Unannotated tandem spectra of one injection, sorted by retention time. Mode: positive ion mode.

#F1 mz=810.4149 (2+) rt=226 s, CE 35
>33%: 680.023	736.390	737.050	1164.535
8-33%: 665.813	666.612	681.002	722.615	728.309	735.771	788.044	793.222	994.397	1065.462	1165.472	1166.456	1221.576	1222.542
<8%: 727.499	788.884	794.040	1066.438

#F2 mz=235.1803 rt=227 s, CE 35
>33%: 86.058
<8%: 87.190

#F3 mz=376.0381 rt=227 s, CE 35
>33%: 307.990
<8%: 308.997

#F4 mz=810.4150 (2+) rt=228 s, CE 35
>33%: 679.815	736.627
8-33%: 665.867	680.616	722.658	737.519	788.200	1164.594	1165.521	1221.562
<8%: 308.288	666.591	727.713	735.885	787.564	789.038	793.565	994.444	1065.438	1066.458	1166.462	1222.511

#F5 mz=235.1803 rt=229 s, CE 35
>33%: 86.056
<8%: 87.017

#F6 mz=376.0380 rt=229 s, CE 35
>33%: 307.958
<8%: 308.984

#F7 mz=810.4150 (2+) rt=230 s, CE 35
>33%: 679.827	680.521	736.379	737.042
8-33%: 665.920	666.622	722.504	723.206	788.077	793.627	1065.388	1164.483	1165.607	1221.523
<8%: 727.606	735.773	789.018	792.658	994.428	1066.372	1166.490	1222.520

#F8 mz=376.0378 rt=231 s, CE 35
>33%: 307.962
<8%: 308.902

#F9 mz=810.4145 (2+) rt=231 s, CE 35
>33%: 680.031	736.799
8-33%: 666.102	681.011	722.634	787.784	788.509	1164.542	1165.521
<8%: 456.217	666.917	727.888	735.940	793.232	994.392	995.506	1065.415	1066.447	1166.624	1221.489	1222.510	1223.567

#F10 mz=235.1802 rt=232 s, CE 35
>33%: 86.000
<8%: 87.096

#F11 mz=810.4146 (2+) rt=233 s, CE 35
>33%: 680.105	736.550
8-33%: 666.136	681.050	722.343	737.439	787.862	788.465	793.703	1164.439	1165.510	1221.515
<8%: 679.313	723.107	727.596	728.542	792.781	994.400	1065.419	1066.456	1166.621	1222.542

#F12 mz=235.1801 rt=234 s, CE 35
>33%: 86.044
<8%: 87.158

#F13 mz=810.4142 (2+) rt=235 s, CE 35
>33%: 679.991	736.373	737.051
8-33%: 665.850	666.540	681.009	722.653	788.042	793.558	1065.390	1164.507	1165.519	1221.548
<8%: 308.158	723.483	727.577	788.919	792.794	994.370	1066.464	1166.483	1222.531

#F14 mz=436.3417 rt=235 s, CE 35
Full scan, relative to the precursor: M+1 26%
>33%: 390.925
<8%: 149.055	250.177	391.967

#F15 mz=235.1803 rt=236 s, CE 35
>33%: 86.059
<8%: 87.080

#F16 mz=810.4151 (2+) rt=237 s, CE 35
>33%: 736.536
8-33%: 679.781	680.534	722.605	737.471	788.128	1065.496	1164.446	1165.544	1221.582
<8%: 308.110	538.166	665.807	666.517	727.439	728.069	792.835	793.744	994.550	1066.557	1166.688	1222.589

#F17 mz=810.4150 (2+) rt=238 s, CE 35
>33%: 679.764	680.569	736.378	737.047
8-33%: 665.901	666.594	722.644	788.045	793.657	1065.428	1164.531	1165.563	1221.580	1222.573
<8%: 308.208	538.294	728.171	788.824	792.757	994.391	1066.480	1166.609

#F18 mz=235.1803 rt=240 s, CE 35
>33%: 86.047
<8%: 87.016

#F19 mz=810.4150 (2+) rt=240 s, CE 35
>33%: 679.998	736.372	737.055
8-33%: 665.826	666.525	680.970	722.591	727.875	788.006	793.159	1065.473	1164.474	1165.509	1221.534	1222.564
<8%: 308.200	788.907	994.342	995.416	1066.572	1166.488	1358.659

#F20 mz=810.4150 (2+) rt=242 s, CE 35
>33%: 736.613
8-33%: 666.548	679.707	680.536	722.567	737.542	788.074	1164.493	1165.575
<8%: 439.291	665.851	723.601	727.741	788.882	793.208	794.189	994.285	1065.516	1066.453	1166.592	1221.511	1222.566

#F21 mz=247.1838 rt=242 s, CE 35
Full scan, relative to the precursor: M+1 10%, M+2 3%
>33%: 202.140
8-33%: 200.207	219.092	227.123	229.066
<8%: 151.043	187.892	189.114	203.089	204.096	205.025	218.113	232.178

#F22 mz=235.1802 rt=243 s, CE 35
>33%: 86.057
<8%: 87.098

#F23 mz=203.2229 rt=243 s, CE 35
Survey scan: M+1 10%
>33%: 112.109	115.093	129.115	132.149	186.217
8-33%: 72.092	98.063	138.075
<8%: 93.131	116.135	130.157	163.051	181.015

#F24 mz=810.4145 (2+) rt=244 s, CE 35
>33%: 679.721	736.523
8-33%: 665.882	680.394	722.492	787.991	1065.452	1164.465	1221.480
<8%: 308.216	666.574	671.110	727.653	735.882	792.812	793.562	801.467	802.082	994.392	1165.607	1222.648	1358.622

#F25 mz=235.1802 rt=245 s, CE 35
>33%: 86.037
<8%: 87.070

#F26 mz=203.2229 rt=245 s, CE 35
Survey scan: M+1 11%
>33%: 112.059	115.097	129.095	132.137	186.196
8-33%: 72.028	98.039
<8%: 113.108	138.097	163.066

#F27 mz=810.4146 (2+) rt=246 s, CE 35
>33%: 679.793	736.474
8-33%: 665.940	680.424	722.338	788.183	1065.526	1164.506	1221.533
<8%: 308.144	456.208	722.987	727.692	787.561	792.771	793.514	801.351	802.057	994.359	1066.655	1165.597	1222.562

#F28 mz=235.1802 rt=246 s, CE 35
>33%: 86.040
<8%: 87.132

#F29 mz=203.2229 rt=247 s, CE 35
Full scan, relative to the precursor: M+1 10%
>33%: 112.112	115.078	129.118	132.148	186.221
8-33%: 72.027	98.002	187.218
<8%: 116.156	138.166	163.094	180.986

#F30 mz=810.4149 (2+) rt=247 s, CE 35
>33%: 679.973	736.326
8-33%: 665.959	722.481	727.636	736.947	788.042	793.157	1065.405	1164.431	1221.530
<8%: 308.212	456.117	538.154	681.269	801.684	994.435	1066.535	1136.555	1165.516	1222.541	1358.571

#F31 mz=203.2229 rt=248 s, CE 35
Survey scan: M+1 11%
>33%: 112.100	115.116	129.115	132.171	186.165
8-33%: 98.135
<8%: 138.177	163.063

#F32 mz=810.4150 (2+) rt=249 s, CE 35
>33%: 679.988	736.445
8-33%: 665.989	722.458	787.755	788.421	1065.457	1164.533	1221.493
<8%: 308.276	456.200	670.959	679.383	723.175	727.687	793.372	801.637	994.327	1066.477	1165.536	1222.567

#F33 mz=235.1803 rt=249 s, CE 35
>33%: 86.017
<8%: 87.157

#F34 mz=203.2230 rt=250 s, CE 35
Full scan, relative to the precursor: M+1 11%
>33%: 112.066	115.106	129.090	132.096	186.205
8-33%: 72.064	98.083	187.216
<8%: 116.141	138.184	163.100

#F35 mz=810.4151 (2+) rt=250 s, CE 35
>33%: 679.934	736.337
8-33%: 665.968	722.519	736.954	787.980	1065.467	1164.470	1165.491	1221.487
<8%: 308.160	439.134	538.352	727.603	792.911	793.546	801.517	802.134	994.403	1066.538	1222.495	1358.696

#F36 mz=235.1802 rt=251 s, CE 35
>33%: 86.055
<8%: 87.052

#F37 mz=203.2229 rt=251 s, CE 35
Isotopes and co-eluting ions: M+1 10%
>33%: 112.088	115.110	132.117	186.202
8-33%: 72.038	98.008
<8%: 138.110	163.014

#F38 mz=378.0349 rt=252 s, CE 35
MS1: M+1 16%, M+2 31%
>33%: 309.999
8-33%: 308.080	309.189
<8%: 311.009

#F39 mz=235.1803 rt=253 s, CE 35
>33%: 86.094
<8%: 87.060

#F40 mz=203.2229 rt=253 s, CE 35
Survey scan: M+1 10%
>33%: 112.130	115.145	129.120	132.124	186.171
8-33%: 72.073	98.065	187.212
<8%: 113.134	133.171	138.178	163.039

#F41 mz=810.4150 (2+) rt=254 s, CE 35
>33%: 679.992	736.462
8-33%: 665.850	722.298	788.013	1065.513	1164.460	1221.565
<8%: 308.245	666.480	678.924	722.944	727.696	792.777	793.571	801.673	994.412	1066.611	1165.597	1222.523	1358.713

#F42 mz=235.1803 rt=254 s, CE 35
>33%: 86.075
<8%: 87.045

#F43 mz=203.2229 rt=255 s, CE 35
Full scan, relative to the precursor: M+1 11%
>33%: 112.091	115.095	129.144	132.124	186.159
8-33%: 72.046	98.065	187.122
<8%: 113.111	138.061	163.016

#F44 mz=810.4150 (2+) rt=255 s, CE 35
>33%: 679.737	736.520
8-33%: 665.879	680.430	722.554	787.875	793.080	1065.470	1164.504	1221.568
<8%: 308.159	666.489	671.220	728.156	788.575	801.771	994.352	1066.546	1165.607	1222.567

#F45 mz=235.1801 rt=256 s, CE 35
>33%: 86.043
<8%: 87.028

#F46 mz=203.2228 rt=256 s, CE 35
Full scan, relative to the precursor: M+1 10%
>33%: 112.055	115.125	129.085	132.127	186.208
8-33%: 72.060	98.084	187.230
<8%: 93.082	113.150	116.146	133.154	138.108	163.059

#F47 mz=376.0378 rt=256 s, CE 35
>33%: 308.009
<8%: 309.004

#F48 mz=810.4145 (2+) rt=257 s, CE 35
>33%: 679.823	736.523
8-33%: 665.992	680.460	722.554	787.848	793.414	1065.429	1164.496	1221.527
<8%: 308.235	456.191	671.281	727.679	735.905	788.487	801.421	802.035	994.466	1066.443	1165.620	1222.618

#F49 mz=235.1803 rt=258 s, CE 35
>33%: 86.075
<8%: 87.089

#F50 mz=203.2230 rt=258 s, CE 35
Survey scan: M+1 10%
>33%: 112.083	115.088	129.108	132.107	186.184
8-33%: 72.063	98.103	138.086
<8%: 113.117	116.113	133.149	162.998

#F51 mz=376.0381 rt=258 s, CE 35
>33%: 307.940
<8%: 308.949

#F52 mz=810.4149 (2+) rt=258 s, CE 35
>33%: 679.944	736.292
8-33%: 665.994	722.567	736.905	788.073	801.630	1065.396	1164.478	1165.555	1221.476
<8%: 308.227	456.179	727.355	728.188	792.741	793.541	994.421	1066.477	1136.436	1222.551	1358.514

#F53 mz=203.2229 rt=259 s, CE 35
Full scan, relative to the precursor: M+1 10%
>33%: 112.090	115.110	129.146	132.156	186.181
8-33%: 72.087	98.038
<8%: 93.015	133.133	163.030

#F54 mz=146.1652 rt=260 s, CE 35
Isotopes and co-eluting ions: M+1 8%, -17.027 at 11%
>33%: 72.039	129.090
8-33%: 75.061	112.072
<8%: 73.099	104.024	106.005	130.148

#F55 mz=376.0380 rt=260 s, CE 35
>33%: 307.967
<8%: 308.966

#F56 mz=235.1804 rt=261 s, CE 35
>33%: 86.066
<8%: 87.039

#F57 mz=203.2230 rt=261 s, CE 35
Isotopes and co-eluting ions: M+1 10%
>33%: 112.121	115.112	129.116	132.145	186.220
8-33%: 72.057	98.101	138.137
<8%: 93.036	130.094	133.133	162.966	180.979

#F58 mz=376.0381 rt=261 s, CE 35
>33%: 307.937
<8%: 308.908

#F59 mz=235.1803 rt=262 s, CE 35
>33%: 86.022
<8%: 87.087

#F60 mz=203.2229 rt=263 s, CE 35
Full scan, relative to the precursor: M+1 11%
>33%: 112.074	115.113	129.101	132.108	186.194
8-33%: 72.054	98.098	138.089
<8%: 113.095	130.146	162.981	180.930

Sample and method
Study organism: Cucurbita maxima
MS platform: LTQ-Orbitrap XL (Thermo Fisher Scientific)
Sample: isolate: KDRI2022_SE67_CM0001; treatment: raw; organism: Cucurbita maxima
Study: LC-MS analysis of boiled squash
Repository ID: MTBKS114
